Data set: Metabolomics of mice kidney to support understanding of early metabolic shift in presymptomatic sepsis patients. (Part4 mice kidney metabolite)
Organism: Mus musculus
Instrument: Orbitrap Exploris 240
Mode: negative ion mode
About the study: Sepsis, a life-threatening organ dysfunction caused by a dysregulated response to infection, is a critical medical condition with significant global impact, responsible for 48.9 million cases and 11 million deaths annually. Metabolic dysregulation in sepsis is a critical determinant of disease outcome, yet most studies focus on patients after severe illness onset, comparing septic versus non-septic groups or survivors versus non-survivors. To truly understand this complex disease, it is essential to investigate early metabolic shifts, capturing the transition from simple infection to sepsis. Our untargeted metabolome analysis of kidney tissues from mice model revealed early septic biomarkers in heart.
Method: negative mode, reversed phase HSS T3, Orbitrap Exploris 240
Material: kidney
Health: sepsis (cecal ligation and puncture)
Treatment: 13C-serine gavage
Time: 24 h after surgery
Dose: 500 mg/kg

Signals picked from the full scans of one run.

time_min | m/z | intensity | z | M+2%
5.28 | 129.936 | 1.7e5 | - | -
5.28 | 329.183 | 1.4e5 | - | -
5.28 | 127.870 | 1.4e5 | - | -
5.28 | 362.042 | 1.0e5 | - | -
5.28 | 177.957 | 1.0e5 | - | -
5.28 | 219.845 | 9.8e4 | - | -
5.28 | 197.902 | 8.9e4 | - | -
5.29 | 225.897 | 5.2e5 | - | -
5.29 | 135.902 | 5.0e5 | - | -
5.29 | 227.894 | 1.8e5 | - | -
5.29 | 229.874 | 1.5e5 | - | -
5.29 | 239.903 | 1.4e5 | - | -
5.29 | 137.899 | 1.4e5 | - | -
5.29 | 908.475 | 1.1e5 | - | -
5.29 | 616.295 | 9.8e4 | - | -
5.30 | 462.221 | 6.2e5 | 1 | -
5.30 | 429.210 | 3.0e5 | 1 | -
5.30 | 136.910 | 2.0e5 | - | -
5.30 | 375.969 | 1.9e5 | 1 | 63
5.31 | 357.961 | 2.3e5 | 1 | 65
5.31 | 331.178 | 2.1e5 | 1 | -
5.31 | 396.026 | 1.9e5 | - | -
5.31 | 385.997 | 1.7e5 | - | -
5.31 | 321.985 | 1.6e5 | - | -
5.31 | 385.257 | 1.5e5 | - | -
5.31 | 332.014 | 1.1e5 | - | -
5.31 | 365.097 | 9.5e4 | - | -
5.31 | 865.423 | 8.8e4 | 2 | -
5.32 | 487.279 | 2.2e5 | - | -
5.32 | 314.057 | 1.4e5 | - | -
5.32 | 531.222 | 1.3e5 | 1 | -
5.32 | 329.133 | 1.2e5 | - | -
5.32 | 315.167 | 1.1e5 | - | -
5.32 | 343.198 | 1.1e5 | - | -
5.32 | 407.206 | 1.1e5 | - | -
5.33 | 520.177 | 5.5e5 | 1 | 28
5.33 | 530.205 | 5.4e5 | - | -
5.33 | 340.005 | 4.2e5 | - | -
5.33 | 341.013 | 3.6e5 | 1 | 58
5.33 | 315.065 | 2.9e5 | - | -
5.33 | 305.036 | 2.7e5 | - | -
5.33 | 342.002 | 2.7e5 | - | -
5.33 | 700.347 | 1.8e5 | - | -
5.33 | 359.230 | 1.7e5 | - | -
5.33 | 400.232 | 1.6e5 | - | -
5.33 | 460.995 | 9.6e4 | - | -
5.33 | 307.033 | 9.6e4 | - | -
5.35 | 346.162 | 3.2e5 | 1 | -
5.35 | 397.061 | 2.6e5 | - | -
5.35 | 332.146 | 2.6e5 | 1 | -
5.35 | 478.267 | 2.2e5 | 1 | -
5.35 | 328.152 | 1.6e5 | - | -
5.35 | 386.241 | 9.5e4 | - | -
5.35 | 382.993 | 8.8e4 | - | -
5.36 | 309.109 | 5.7e5 | 1 | -
5.36 | 389.168 | 4.7e5 | 1 | -
5.36 | 290.118 | 4.3e5 | - | -
5.36 | 414.272 | 3.2e5 | 1 | -
5.36 | 357.214 | 2.7e5 | - | -
5.36 | 295.094 | 2.7e5 | 1 | -
5.36 | 381.155 | 2.4e5 | 1 | 33
5.36 | 459.171 | 2.3e5 | 1 | -
5.36 | 387.189 | 1.7e5 | 1 | -
5.36 | 585.337 | 1.7e5 | - | -
5.36 | 373.173 | 1.7e5 | - | -
5.36 | 415.184 | 1.5e5 | - | -
5.36 | 277.083 | 1.4e5 | - | -
5.36 | 408.174 | 9.6e4 | 1 | -
5.37 | 780.401 | 3.0e5 | 1 | -
5.37 | 532.264 | 2.7e5 | - | -
5.37 | 316.151 | 2.2e5 | - | -
5.37 | 366.167 | 2.0e5 | - | -
5.37 | 578.270 | 1.9e5 | - | -
5.37 | 406.123 | 1.6e5 | - | -
5.37 | 437.053 | 1.5e5 | - | -
5.37 | 131.035 | 1.3e5 | - | -
5.37 | 568.241 | 1.2e5 | - | -
5.38 | 419.178 | 5.4e5 | - | -
5.38 | 482.174 | 4.3e5 | 1 | -
5.38 | 538.238 | 4.2e5 | 1 | -
5.38 | 387.225 | 2.2e5 | 1 | -
5.38 | 478.162 | 2.0e5 | - | -
5.38 | 330.167 | 1.6e5 | - | -
5.38 | 465.184 | 1.6e5 | 1 | -
5.38 | 534.225 | 1.3e5 | 1 | -
5.38 | 528.225 | 1.2e5 | - | -
5.38 | 350.183 | 1.0e5 | - | -
5.39 | 312.095 | 6.1e5 | - | -
5.39 | 302.066 | 3.8e5 | 1 | 35
5.39 | 536.787 | 1.9e5 | 2 | -
5.39 | 336.859 | 1.8e5 | - | -
5.39 | 301.131 | 1.6e5 | - | -
5.39 | 180.900 | 1.6e5 | - | -
5.39 | 266.089 | 1.4e5 | - | -
5.39 | 411.012 | 1.4e5 | - | -
5.39 | 400.983 | 1.3e5 | - | -
5.39 | 390.954 | 1.2e5 | - | -
5.39 | 329.085 | 9.5e4 | - | -
5.40 | 845.401 | 2.8e5 | 1 | -
5.40 | 479.988 | 9.8e4 | - | -
5.40 | 469.959 | 9.7e4 | - | -
5.41 | 371.071 | 1.8e5 | - | -
5.41 | 373.220 | 1.2e5 | - | -
5.41 | 257.078 | 1.1e5 | - | -
5.41 | 395.157 | 1.1e5 | - | -
5.42 | 397.061 | 4.0e5 | 1 | -
5.42 | 360.177 | 1.3e5 | - | -
5.42 | 532.217 | 8.7e4 | - | -
5.43 | 343.198 | 1.1e5 | - | -
5.45 | 389.984 | 3.0e5 | 1 | 72
5.45 | 400.013 | 2.9e5 | 1 | 28
5.45 | 410.042 | 2.9e5 | 1 | -
5.45 | 581.269 | 2.1e5 | 1 | -
5.45 | 144.067 | 1.7e5 | - | -
5.45 | 221.093 | 1.6e5 | - | -
5.45 | 379.112 | 1.5e5 | - | -
5.46 | 745.374 | 4.5e5 | 1 | -
5.46 | 233.097 | 4.2e5 | 1 | -
5.46 | 403.184 | 3.2e5 | 1 | -
5.46 | 389.187 | 2.2e5 | - | -
5.46 | 357.961 | 1.8e5 | - | -
5.46 | 446.139 | 1.6e5 | - | -
5.46 | 502.242 | 1.1e5 | - | -
5.46 | 321.985 | 9.8e4 | - | -
5.46 | 359.958 | 9.8e4 | - | -
5.47 | 388.172 | 2.1e5 | - | -
5.47 | 450.149 | 2.0e5 | - | -
5.47 | 134.865 | 1.7e5 | - | -
5.47 | 430.181 | 1.5e5 | - | -
5.47 | 183.848 | 1.1e5 | - | -
5.47 | 368.123 | 1.1e5 | - | -
5.48 | 221.947 | 2.2e5 | - | -
5.48 | 359.183 | 1.8e5 | - | -
5.48 | 170.871 | 1.5e5 | - | -
5.48 | 258.146 | 1.3e5 | - | -
5.48 | 549.305 | 1.3e5 | - | -
5.48 | 527.368 | 1.1e5 | - | -
5.48 | 565.777 | 1.1e5 | - | -
5.48 | 172.868 | 1.0e5 | - | -
5.48 | 213.088 | 1.0e5 | - | -
5.48 | 559.310 | 9.5e4 | - | -
5.48 | 379.199 | 9.5e4 | - | -
5.48 | 211.918 | 8.9e4 | - | -
5.49 | 126.881 | 1.9e5 | - | -
5.49 | 338.183 | 1.6e5 | - | -
5.49 | 128.878 | 1.4e5 | - | -
5.49 | 157.872 | 9.4e4 | - | -
5.50 | 367.148 | 2.2e5 | - | -
5.50 | 416.129 | 1.4e5 | - | -
5.50 | 386.118 | 1.2e5 | - | -
5.50 | 275.125 | 1.2e5 | - | -
5.50 | 329.220 | 1.2e5 | - | -
5.51 | 272.125 | 6.5e5 | 1 | -
5.51 | 744.389 | 5.2e5 | 1 | -
5.51 | 265.083 | 5.0e5 | 1 | -
5.51 | 304.152 | 3.8e5 | - | -
5.51 | 324.133 | 3.4e5 | - | -
5.51 | 318.168 | 2.9e5 | - | -
5.51 | 308.125 | 1.8e5 | - | -
5.51 | 402.149 | 1.4e5 | - | -
5.51 | 350.157 | 1.4e5 | - | -
5.51 | 307.016 | 1.2e5 | - | -
5.51 | 338.113 | 1.1e5 | - | -
5.51 | 322.154 | 1.1e5 | - | -
5.51 | 376.011 | 9.0e4 | - | -
5.52 | 461.220 | 4.9e5 | 1 | -
5.52 | 394.162 | 4.6e5 | 1 | -
5.52 | 359.055 | 3.6e5 | - | -
5.52 | 297.995 | 3.2e5 | - | -
5.52 | 360.177 | 2.4e5 | - | -
5.52 | 434.140 | 2.3e5 | - | -
5.52 | 337.128 | 2.3e5 | 1 | -
5.52 | 475.983 | 2.2e5 | 1 | -
5.52 | 288.157 | 2.1e5 | - | -
5.52 | 129.019 | 1.7e5 | - | -
5.52 | 558.161 | 1.6e5 | 1 | -
5.52 | 255.044 | 1.5e5 | - | -
5.52 | 330.167 | 1.4e5 | - | -
5.52 | 326.060 | 1.3e5 | - | -
5.52 | 400.256 | 1.1e5 | - | -
5.52 | 512.156 | 8.9e4 | - | -
5.52 | 386.040 | 8.9e4 | - | -
5.54 | 308.024 | 6.0e5 | 1 | 32
5.54 | 513.129 | 5.4e5 | - | -
5.54 | 414.212 | 5.2e5 | 1 | -
5.54 | 443.161 | 4.5e5 | - | -
5.54 | 435.147 | 3.7e5 | - | -
5.54 | 304.079 | 3.5e5 | 1 | -
5.54 | 273.055 | 2.3e5 | - | -
5.54 | 400.178 | 2.3e5 | - | -
5.54 | 154.089 | 2.2e5 | - | -
5.54 | 171.116 | 2.2e5 | - | -
5.54 | 299.992 | 2.1e5 | - | -
5.54 | 386.005 | 2.1e5 | - | -
5.54 | 357.214 | 2.1e5 | - | -
5.54 | 297.122 | 2.0e5 | - | -
5.54 | 513.163 | 1.9e5 | - | -
5.54 | 442.173 | 1.8e5 | - | -
5.54 | 261.146 | 1.7e5 | - | -
5.54 | 536.225 | 1.5e5 | - | -
5.54 | 375.977 | 1.1e5 | - | -
5.54 | 240.109 | 1.1e5 | - | -
5.55 | 310.118 | 4.8e5 | 1 | 30
5.55 | 388.134 | 2.4e5 | - | -
5.55 | 357.226 | 2.3e5 | - | -
5.55 | 407.193 | 1.0e5 | - | -
5.56 | 320.173 | 6.7e5 | 1 | -
5.56 | 89.024 | 6.2e5 | - | -
5.56 | 482.123 | 5.4e5 | 1 | -
5.56 | 453.170 | 1.8e5 | - | -
5.56 | 427.097 | 1.7e5 | - | -
5.56 | 392.128 | 1.3e5 | - | -
5.56 | 435.111 | 1.3e5 | - | -
5.56 | 332.183 | 1.1e5 | - | -
5.57 | 371.266 | 6.4e5 | - | -
5.57 | 274.141 | 6.1e5 | 1 | -
5.57 | 720.271 | 5.8e5 | 1 | -
5.57 | 530.244 | 5.7e5 | - | -
5.57 | 366.131 | 5.7e5 | - | -
5.57 | 601.197 | 4.8e5 | - | -
5.57 | 351.144 | 4.0e5 | - | -
5.57 | 316.152 | 2.6e5 | - | -
5.57 | 348.120 | 2.5e5 | - | -
5.57 | 301.152 | 2.4e5 | - | -
5.57 | 467.933 | 2.4e5 | 1 | -
5.57 | 362.139 | 2.2e5 | - | -
5.57 | 475.235 | 2.2e5 | - | -
5.57 | 406.162 | 2.1e5 | - | -
5.57 | 567.254 | 1.8e5 | - | -
5.57 | 353.141 | 1.4e5 | - | -
5.57 | 376.155 | 9.5e4 | - | -
5.57 | 443.178 | 9.2e4 | - | -
5.58 | 299.973 | 6.7e5 | 1 | 32
5.58 | 564.194 | 6.2e5 | - | -
5.58 | 202.079 | 5.9e5 | 1 | -
5.58 | 232.931 | 5.5e5 | 1 | -
5.58 | 470.079 | 5.2e5 | - | -
5.58 | 289.944 | 4.8e5 | 1 | 65
5.58 | 388.175 | 4.3e5 | 1 | 24
5.58 | 188.941 | 3.8e5 | - | -
5.58 | 381.155 | 3.7e5 | 1 | 33
5.58 | 583.118 | 3.5e5 | 1 | 35
5.58 | 318.167 | 3.3e5 | 1 | -
5.58 | 345.178 | 3.1e5 | - | -
5.58 | 695.312 | 3.0e5 | - | -
5.58 | 587.006 | 2.9e5 | 1 | -
5.58 | 213.124 | 2.9e5 | 1 | -
5.58 | 315.167 | 2.7e5 | - | -
5.58 | 432.225 | 2.6e5 | - | -
5.58 | 229.937 | 2.6e5 | - | -
5.58 | 418.039 | 2.3e5 | - | -
5.58 | 157.931 | 2.3e5 | - | -
5.58 | 143.952 | 2.2e5 | - | -
5.58 | 387.224 | 2.1e5 | - | -
5.58 | 185.947 | 2.1e5 | - | -
5.58 | 352.199 | 1.8e5 | - | -
5.58 | 488.200 | 1.8e5 | - | -
5.58 | 343.198 | 1.8e5 | - | -
5.58 | 318.010 | 1.6e5 | - | -
5.58 | 191.020 | 1.6e5 | - | -
5.58 | 175.942 | 1.6e5 | - | -
5.58 | 118.993 | 1.6e5 | - | -
5.58 | 294.030 | 1.5e5 | - | -
5.58 | 466.192 | 1.5e5 | - | -
5.58 | 443.263 | 1.5e5 | - | -
5.58 | 399.114 | 1.4e5 | - | -
5.58 | 117.056 | 1.4e5 | - | -
5.58 | 189.940 | 1.4e5 | - | -
5.58 | 343.995 | 1.3e5 | - | -
5.58 | 205.035 | 1.2e5 | - | -
5.58 | 378.163 | 1.2e5 | - | -
5.58 | 427.079 | 1.2e5 | - | -
5.58 | 459.171 | 1.1e5 | - | -
5.58 | 506.261 | 1.0e5 | - | -
5.58 | 186.934 | 9.9e4 | - | -
5.58 | 395.171 | 9.8e4 | - | -
5.58 | 299.919 | 9.6e4 | - | -
5.58 | 433.071 | 9.4e4 | - | -
5.58 | 437.084 | 9.3e4 | - | -
5.58 | 361.173 | 9.0e4 | - | -
5.58 | 442.053 | 8.9e4 | - | -
5.58 | 141.936 | 8.8e4 | - | -
5.59 | 795.261 | 5.8e5 | - | -
5.59 | 302.172 | 4.8e5 | - | -
5.59 | 302.136 | 4.3e5 | - | -
5.59 | 384.078 | 3.8e5 | 1 | -
5.59 | 332.146 | 3.5e5 | - | -
5.59 | 497.063 | 3.1e5 | - | -
5.59 | 346.162 | 2.4e5 | - | -
5.59 | 304.134 | 2.4e5 | - | -
5.59 | 426.073 | 1.9e5 | - | -
5.59 | 661.134 | 1.7e5 | 1 | -
5.59 | 403.183 | 1.3e5 | - | -
5.59 | 489.202 | 1.3e5 | - | -
5.59 | 388.040 | 1.1e5 | - | -
5.59 | 458.262 | 1.0e5 | - | -
5.59 | 472.077 | 9.7e4 | - | -
5.60 | 511.108 | 7.1e5 | 1 | -
5.60 | 630.182 | 6.8e5 | 1 | -
5.60 | 495.232 | 5.3e5 | - | -
5.60 | 408.177 | 3.9e5 | 1 | -
5.60 | 361.105 | 3.1e5 | - | -
5.60 | 265.004 | 3.0e5 | - | -
5.60 | 676.187 | 2.8e5 | - | -
5.60 | 501.079 | 2.4e5 | 1 | -
5.60 | 359.230 | 1.6e5 | - | -
5.60 | 359.194 | 1.6e5 | - | -
5.60 | 496.055 | 1.1e5 | - | -
5.60 | 312.951 | 9.4e4 | - | -
5.60 | 337.008 | 9.1e4 | - | -
5.61 | 544.293 | 4.6e5 | 1 | -
5.61 | 733.429 | 3.8e5 | - | -
5.61 | 392.035 | 3.3e5 | - | -
5.61 | 606.307 | 1.8e5 | 2 | -
5.61 | 382.006 | 1.6e5 | - | -
5.61 | 540.315 | 1.6e5 | - | -
5.61 | 542.061 | 1.4e5 | 1 | -
5.61 | 471.294 | 1.3e5 | - | -
5.61 | 377.989 | 1.1e5 | - | -
5.62 | 479.211 | 5.9e5 | 1 | -
5.62 | 416.215 | 5.4e5 | 1 | -
5.62 | 400.170 | 3.3e5 | - | -
5.62 | 468.187 | 3.1e5 | - | -
5.62 | 462.221 | 2.6e5 | - | -
5.62 | 475.198 | 1.8e5 | - | -
5.62 | 188.986 | 1.8e5 | - | -
5.62 | 546.203 | 1.8e5 | - | -
5.62 | 432.210 | 1.6e5 | - | -
5.62 | 322.154 | 1.1e5 | - | -
5.62 | 298.965 | 9.2e4 | - | -
5.63 | 316.151 | 3.8e5 | 1 | -
5.63 | 135.902 | 2.9e5 | - | -
5.63 | 304.097 | 1.7e5 | - | -
5.63 | 126.881 | 1.6e5 | - | -
5.63 | 682.303 | 1.5e5 | - | -
5.63 | 604.287 | 1.5e5 | - | -
5.63 | 430.145 | 1.4e5 | - | -
5.63 | 465.120 | 1.4e5 | - | -
5.63 | 522.258 | 1.2e5 | - | -
5.63 | 568.310 | 1.2e5 | - | -
5.63 | 631.306 | 1.2e5 | - | -
5.63 | 407.230 | 1.0e5 | - | -
5.64 | 178.978 | 4.0e5 | - | -
5.64 | 346.047 | 3.0e5 | - | -
5.64 | 765.917 | 2.6e5 | 2 | -
5.64 | 162.839 | 2.4e5 | - | -
5.64 | 336.018 | 2.1e5 | - | -
5.64 | 324.133 | 1.4e5 | - | -
5.64 | 766.350 | 1.1e5 | - | -
5.64 | 137.899 | 1.0e5 | - | -
5.64 | 219.077 | 1.0e5 | - | -
5.64 | 346.209 | 9.6e4 | - | -
5.66 | 332.183 | 5.8e5 | 1 | -
5.66 | 686.348 | 5.6e5 | 1 | -
5.66 | 288.157 | 3.6e5 | 1 | -
5.66 | 402.149 | 2.1e5 | - | -
5.66 | 381.163 | 2.0e5 | - | -
5.66 | 318.167 | 1.8e5 | - | -
5.66 | 274.141 | 1.7e5 | - | -
5.66 | 520.299 | 1.3e5 | - | -
5.66 | 471.222 | 1.0e5 | - | -
5.67 | 330.167 | 3.4e5 | - | -
5.67 | 245.114 | 1.7e5 | - | -
5.67 | 415.231 | 1.6e5 | - | -
5.67 | 635.807 | 1.2e5 | 2 | -
5.68 | 459.221 | 4.8e5 | 1 | -
5.68 | 317.126 | 3.4e5 | - | -
5.68 | 393.128 | 2.9e5 | - | -
5.68 | 424.057 | 2.1e5 | - | -
5.68 | 267.073 | 2.1e5 | - | -
5.68 | 239.053 | 1.4e5 | - | -
5.68 | 379.060 | 1.1e5 | - | -
5.69 | 497.262 | 4.7e5 | - | -
5.69 | 344.183 | 4.4e5 | 1 | -
5.69 | 407.193 | 4.3e5 | 1 | -
5.69 | 399.273 | 1.3e5 | - | -
5.69 | 380.230 | 1.1e5 | - | -
5.69 | 220.129 | 8.8e4 | - | -
5.70 | 375.188 | 5.8e5 | 1 | 3
5.70 | 593.316 | 5.8e5 | - | -
5.70 | 435.246 | 5.8e5 | - | -
5.70 | 331.112 | 5.0e5 | 1 | -
5.70 | 438.184 | 4.2e5 | - | -
5.70 | 316.036 | 3.1e5 | - | -
5.70 | 272.162 | 3.0e5 | 1 | -
5.70 | 306.008 | 2.7e5 | - | -
5.70 | 748.437 | 2.1e5 | - | -
5.70 | 436.134 | 1.5e5 | - | -
5.70 | 488.158 | 1.5e5 | - | -
5.70 | 317.045 | 1.5e5 | - | -
5.70 | 434.172 | 1.4e5 | - | -
5.70 | 360.177 | 1.3e5 | - | -
5.70 | 524.135 | 1.2e5 | - | -
5.70 | 492.247 | 1.2e5 | - | -
5.70 | 341.984 | 1.1e5 | - | -
5.70 | 249.063 | 1.1e5 | - | -
5.70 | 376.155 | 1.0e5 | - | -
5.70 | 329.183 | 1.0e5 | - | -
5.70 | 307.016 | 9.8e4 | - | -
5.70 | 490.288 | 9.0e4 | - | -
